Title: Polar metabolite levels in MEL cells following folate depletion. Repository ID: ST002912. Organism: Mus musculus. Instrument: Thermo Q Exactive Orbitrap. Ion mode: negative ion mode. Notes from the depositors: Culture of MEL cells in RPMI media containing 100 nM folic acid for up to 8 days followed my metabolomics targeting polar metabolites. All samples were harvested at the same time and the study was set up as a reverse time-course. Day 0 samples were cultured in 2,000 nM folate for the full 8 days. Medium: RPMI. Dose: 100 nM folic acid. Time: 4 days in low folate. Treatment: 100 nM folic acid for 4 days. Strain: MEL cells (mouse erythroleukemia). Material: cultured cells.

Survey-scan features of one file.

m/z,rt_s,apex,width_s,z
314.994,647,8.8e4,14,-
216.917,647,8.7e4,9,-
266.089,647,7.5e4,18,-
297.154,647,7.2e4,39,-
209.020,647,4.8e4,9,-
210.018,647,4.7e4,9,-
252.925,647,4.7e4,28,-
406.045,647,4.4e4,14,-
519.054,648,2.4e4,18,-
174.947,649,4.8e5,18,-
216.929,649,3.5e5,16,-
71.014,649,2.9e5,16,-
314.906,649,2.9e5,14,-
118.952,649,2.9e5,16,-
502.953,649,2.5e5,14,1
361.019,649,2.4e5,14,-
273.002,649,2.1e5,14,-
292.924,649,2.1e5,9,-
152.928,649,1.9e5,35,-
254.914,649,1.9e5,21,-
136.950,649,1.9e5,28,-
412.884,649,1.8e5,12,-
98.974,649,1.6e5,16,-
261.039,649,1.1e5,12,-
403.557,649,1.0e5,16,-
254.698,649,9.6e4,16,-
198.918,649,9.0e4,14,-
334.881,649,8.7e4,9,-
404.056,649,8.4e4,14,-
336.889,649,8.1e4,9,-
378.982,649,8.0e4,14,-
382.552,649,7.0e4,16,-
270.987,649,6.9e4,21,-
401.017,649,5.9e4,9,-
379.030,649,5.2e4,9,-
512.824,649,3.9e4,8,-
96.938,649,3.7e4,9,-
96.944,649,3.6e4,9,-
230.992,651,1.8e5,14,-
386.017,651,1.1e5,14,-
160.950,651,9.4e4,60,-
629.139,651,9.0e4,14,-
199.171,651,7.6e4,432,-
434.866,651,7.5e4,9,-
266.968,651,6.8e4,9,-
136.965,651,6.4e4,9,-
133.032,651,6.2e4,12,-
188.021,651,5.7e4,28,-
476.960,651,5.5e4,9,-
125.036,651,4.2e4,18,-
123.057,651,3.1e4,16,-
332.032,654,3.8e5,14,-
350.042,654,3.1e5,12,-
348.027,654,3.0e5,9,-
260.026,654,2.9e5,23,-
154.997,654,1.8e5,12,-
423.024,654,1.4e5,16,-
159.011,654,1.4e5,9,-
72.993,654,1.3e5,16,-
238.978,654,1.3e5,9,-
325.042,654,1.2e5,18,-
261.027,654,1.0e5,21,-
252.974,654,9.5e4,9,-
143.108,654,9.4e4,421,-
377.015,654,9.2e4,14,-
345.024,654,7.3e4,23,-
303.013,654,7.1e4,9,-
348.039,654,6.3e4,9,-
395.011,654,6.1e4,9,-
173.958,654,5.0e4,21,-
228.997,654,4.5e4,9,-
133.010,656,4.0e5,12,-
308.993,656,3.7e5,12,-
133.021,656,2.8e5,12,-
132.964,656,2.7e5,12,-
133.008,656,2.6e5,16,-
386.971,656,1.6e5,9,-
133.026,656,1.2e5,9,-
371.540,656,1.1e5,12,-
313.970,656,7.1e4,12,-
190.973,656,5.4e4,18,-
349.042,656,5.0e4,9,-
321.065,658,3.2e5,14,-
161.046,658,2.6e5,21,-
316.955,658,2.3e5,12,-
277.034,658,1.9e5,14,-
133.065,658,1.8e5,9,-
133.024,658,1.5e5,12,-
445.055,658,1.4e5,14,-
323.063,658,1.3e5,67,-
201.039,658,1.2e5,14,-
387.012,658,1.2e5,14,-
199.002,658,1.0e5,18,-
299.016,658,8.6e4,12,-
430.117,658,7.6e4,12,-
119.017,658,6.8e4,12,-
359.045,658,4.3e4,9,-
157.087,658,4.0e4,12,-
137.987,658,2.9e4,9,-
228.029,661,2.5e5,16,-
314.966,661,2.1e5,16,-
235.992,661,1.9e5,16,-
723.917,661,1.5e5,11,-
235.014,661,1.1e5,9,-
647.920,661,1.1e5,18,-
395.065,661,8.1e4,11,-
390.983,661,6.7e4,11,-
125.025,661,5.7e4,11,-
576.949,663,2.7e5,14,2
312.464,663,2.6e5,16,2
307.032,663,2.2e5,23,-
708.026,663,2.2e5,11,-
383.028,663,1.8e5,16,-
351.058,663,1.2e5,18,-
563.937,663,1.1e5,11,-
509.949,663,1.1e5,16,-
589.980,663,5.8e4,11,-
291.455,663,5.3e4,11,-
506.362,663,4.1e4,9,-
535.948,665,4.6e5,11,1
392.905,665,4.1e5,16,-
781.463,665,3.4e5,9,2
264.976,665,3.2e5,14,2
587.981,665,3.2e5,16,-
535.038,665,2.8e5,14,-
524.963,665,2.7e5,11,-
565.963,665,2.5e5,14,2
203.068,665,2.5e5,16,-
74.994,665,2.2e5,23,-
538.950,665,2.1e5,14,2
293.487,665,1.8e5,14,-
792.051,665,1.7e5,11,-
770.477,665,1.7e5,11,-
603.967,665,1.4e5,14,-
814.021,665,1.3e5,11,-
276.981,665,1.2e5,11,-
792.448,665,1.1e5,14,-
567.939,665,1.1e5,9,-
789.451,665,8.0e4,11,-
290.968,665,7.5e4,16,-
641.916,665,6.7e4,11,-
565.918,665,6.4e4,9,-
282.463,665,6.1e4,16,-
501.219,665,5.9e4,11,-
570.966,665,5.9e4,9,-
274.141,665,5.8e4,9,-
313.464,665,5.6e4,9,-
394.903,665,5.4e4,11,-
506.292,665,4.6e4,9,-
252.491,668,4.7e5,16,-
184.002,668,3.1e5,14,-
561.949,668,2.2e5,11,-
476.991,668,2.1e5,9,2
278.952,668,2.0e5,14,-
558.914,668,1.9e5,14,-
583.917,668,1.8e5,11,-
311.470,668,1.8e5,18,2
158.926,668,1.7e5,16,-
536.448,668,1.5e5,11,2
281.464,668,1.2e5,16,-
260.861,668,1.2e5,14,-
272.481,668,1.0e5,14,-
554.494,668,9.7e4,7,-
421.105,668,8.0e4,14,-
217.036,668,7.8e4,11,-
532.450,668,7.5e4,9,-
513.975,668,7.3e4,14,-
126.500,668,7.0e4,14,-
623.949,668,6.9e4,16,-
140.966,668,6.5e4,56,-
466.004,668,6.2e4,18,-
252.993,668,6.1e4,16,-
447.993,668,5.4e4,11,-
569.939,668,5.1e4,9,-
584.940,668,4.6e4,11,-
830.450,668,4.6e4,9,-
158.922,668,4.5e4,9,-
505.691,668,4.4e4,6,-
505.620,668,4.2e4,11,-
515.234,668,3.6e4,11,-
439.098,670,1.3e5,16,-
166.023,670,7.2e4,92,-
284.066,670,5.5e4,11,-
473.171,670,5.0e4,12,-
211.002,672,3.4e5,16,-
325.185,672,1.8e5,367,-
135.025,672,1.6e5,14,-
272.001,672,1.1e5,14,-
125.901,672,8.4e4,16,-
735.985,672,8.3e4,14,-
134.978,672,6.6e4,14,-
73.030,672,6.1e4,56,-
127.040,672,4.3e4,61,-
72.970,672,2.8e4,9,-
519.192,673,4.6e4,15,-
289.116,674,4.8e5,12,-
587.033,674,1.9e5,14,-
172.002,674,1.4e5,23,-
390.956,674,1.0e5,16,-
152.987,674,9.0e4,26,-
419.025,674,8.5e4,12,-
568.059,674,7.5e4,14,-
304.983,674,7.1e4,14,-
323.030,674,6.4e4,16,-
557.496,674,6.2e4,14,-
317.100,674,6.0e4,14,-
456.994,674,5.8e4,9,-
533.208,674,5.6e4,12,-
157.087,674,5.4e4,68,-
424.043,674,5.3e4,12,-
346.949,674,5.0e4,14,-
448.006,674,4.0e4,16,-
270.987,674,2.7e4,16,-
117.020,677,4.8e5,21,-
310.989,677,4.5e5,19,-
309.507,677,4.3e5,14,2
415.038,677,2.4e5,14,1
425.040,677,2.2e5,12,-
349.023,677,1.4e5,14,-
309.993,677,1.3e5,16,-
125.900,677,8.5e4,9,-
135.072,677,7.4e4,23,-
620.025,677,7.3e4,9,-
190.012,677,6.5e4,28,-
72.993,677,6.2e4,19,-
134.988,677,5.4e4,23,-
328.938,677,5.4e4,14,-
326.975,677,4.0e4,9,-
154.088,677,3.9e4,37,-
424.056,677,3.5e4,12,-
221.155,677,3.0e4,9,-
393.009,679,4.8e5,19,1
407.029,679,4.0e5,14,1
388.967,679,2.6e5,21,-
319.045,679,2.2e5,21,-
390.038,679,2.0e5,19,-
228.997,679,1.9e5,23,-
135.025,679,1.4e5,19,-
362.052,679,1.3e5,14,-
262.964,679,1.1e5,19,-
406.033,679,1.0e5,14,-
239.004,679,8.4e4,26,-
389.018,679,6.7e4,16,-
247.046,679,6.3e4,23,-
157.012,679,5.9e4,23,-
104.036,679,5.4e4,44,-
114.937,679,4.5e4,30,-
422.040,679,4.4e4,12,-
176.021,679,4.1e4,9,-
303.084,681,2.0e5,14,-
318.061,681,1.3e5,14,-
135.945,681,9.1e4,91,-
381.032,681,7.8e4,26,-
339.201,681,7.4e4,114,-
387.971,681,5.8e4,19,-
347.027,681,5.3e4,14,-
239.141,681,4.7e4,54,-
400.995,681,4.4e4,14,-
395.025,681,3.5e4,12,-
211.098,681,3.1e4,16,-
154.999,681,2.5e4,9,-
357.001,684,1.7e5,14,-
467.046,684,1.6e5,14,-
435.056,684,1.0e5,14,-
241.218,684,9.6e4,105,-
380.017,684,7.8e4,14,-
259.009,684,5.9e4,9,-
287.100,684,5.2e4,14,-
466.945,684,5.0e4,21,-
135.045,684,3.5e4,51,-
158.010,684,3.5e4,42,-
302.012,684,3.3e4,9,-
519.053,685,1.1e5,9,-
132.031,686,4.6e5,14,-
429.089,686,4.1e5,14,-
347.003,686,2.5e5,14,-
232.953,686,2.3e5,12,-
199.002,686,1.8e5,12,-
328.993,686,1.6e5,12,-
377.014,686,1.3e5,16,-
160.963,686,1.2e5,14,-
135.026,686,9.8e4,12,-
170.997,686,9.6e4,68,-
359.003,686,9.0e4,14,-
445.017,686,8.8e4,12,-
337.001,686,7.3e4,9,-
378.983,686,7.2e4,12,-
589.111,686,7.0e4,12,-
365.014,686,6.4e4,9,-
112.041,686,6.1e4,469,-
115.077,686,6.0e4,240,-
281.005,686,5.9e4,14,-
369.058,686,5.8e4,35,-
136.964,686,5.7e4,16,-
269.249,686,5.0e4,153,-
451.051,686,4.9e4,9,-
428.086,686,4.2e4,12,-
220.984,686,4.2e4,9,-
310.931,686,4.1e4,9,-
218.031,686,4.0e4,30,-
127.898,686,3.8e4,58,-
471.079,686,3.7e4,9,-
114.952,686,3.5e4,21,-
87.045,686,3.4e4,61,-
309.174,686,3.2e4,42,-
127.052,686,3.1e4,9,-
220.971,686,3.1e4,9,-
235.171,686,2.7e4,12,-
216.929,686,2.6e4,19,-
117.056,686,2.6e4,9,-
331.008,688,3.4e5,12,-
349.056,688,2.7e5,21,-
332.022,688,2.5e5,14,-
361.019,688,1.9e5,14,-
186.047,688,1.7e5,14,-
535.086,688,1.5e5,19,-
206.968,688,1.0e5,16,-
294.180,688,9.5e4,346,-
226.943,688,8.7e4,9,-
189.005,688,7.1e4,33,-
288.960,688,7.1e4,14,-
145.051,688,6.1e4,75,-
366.938,688,5.7e4,12,-
107.934,688,5.3e4,121,-
326.189,688,4.7e4,47,-
384.052,688,4.3e4,19,-
356.389,688,4.3e4,9,-
188.021,688,4.3e4,26,-
263.041,688,4.2e4,14,-
257.968,688,4.2e4,58,-
395.084,688,4.0e4,12,-
241.058,688,3.8e4,9,-
102.020,688,3.7e4,54,-
134.979,688,3.5e4,9,-
370.980,688,3.5e4,9,-
163.062,688,3.4e4,14,-
399.962,688,3.3e4,9,-
147.067,688,3.2e4,49,-
155.072,688,2.7e4,12,-
175.062,688,2.4e4,9,-
402.013,691,3.1e5,16,-
371.540,691,1.0e5,16,-
125.901,691,1.0e5,16,-
549.133,691,6.1e4,12,-
297.154,691,5.6e4,61,-
393.050,691,4.0e4,47,-
181.015,691,2.7e4,21,-
468.068,693,4.5e5,16,1
171.067,693,7.5e4,58,-
744.087,693,6.8e4,44,-
241.012,693,5.8e4,16,-
125.025,693,5.2e4,54,-
174.955,693,4.5e4,30,-
305.053,693,4.2e4,16,-
221.155,693,2.7e4,30,-
289.069,695,4.9e5,14,1
349.043,695,1.5e5,30,-
271.058,695,1.2e5,14,-
487.203,695,4.6e4,26,-
144.031,695,4.6e4,19,-
158.945,695,3.0e4,16,-
281.151,695,2.7e4,9,-
154.999,695,2.7e4,21,-
140.979,695,2.6e4,23,-
166.015,695,2.4e4,21,-
99.020,695,2.3e4,19,-
152.981,695,2.3e4,12,-
261.074,698,1.9e5,12,-
258.922,698,7.7e4,49,-
243.063,698,6.9e4,12,-
194.906,698,6.9e4,40,-
129.092,698,4.8e4,54,-
135.036,698,4.2e4,9,-
380.049,698,3.7e4,26,-
288.132,698,3.3e4,12,-
138.942,698,3.2e4,23,-
222.916,698,3.0e4,16,-
157.051,698,2.9e4,23,-
166.958,698,2.7e4,28,-
321.048,698,2.7e4,16,-
298.915,698,2.6e4,30,-
431.101,700,3.6e5,14,1
118.999,700,2.1e5,19,-
278.999,700,1.2e5,51,-
226.997,700,1.2e5,28,-
175.017,700,9.6e4,21,-
154.948,700,8.9e4,54,-
136.965,700,6.6e4,9,-
501.218,700,5.5e4,33,-
432.085,700,5.2e4,16,-
132.868,700,5.1e4,35,-
188.940,700,5.0e4,37,-
276.933,700,4.9e4,33,-
238.021,700,4.7e4,33,-
116.929,700,4.2e4,35,-
125.036,700,3.8e4,37,-
159.067,700,3.7e4,44,-
206.031,700,3.6e4,40,-
442.964,700,3.1e4,19,-
137.987,700,2.8e4,42,-
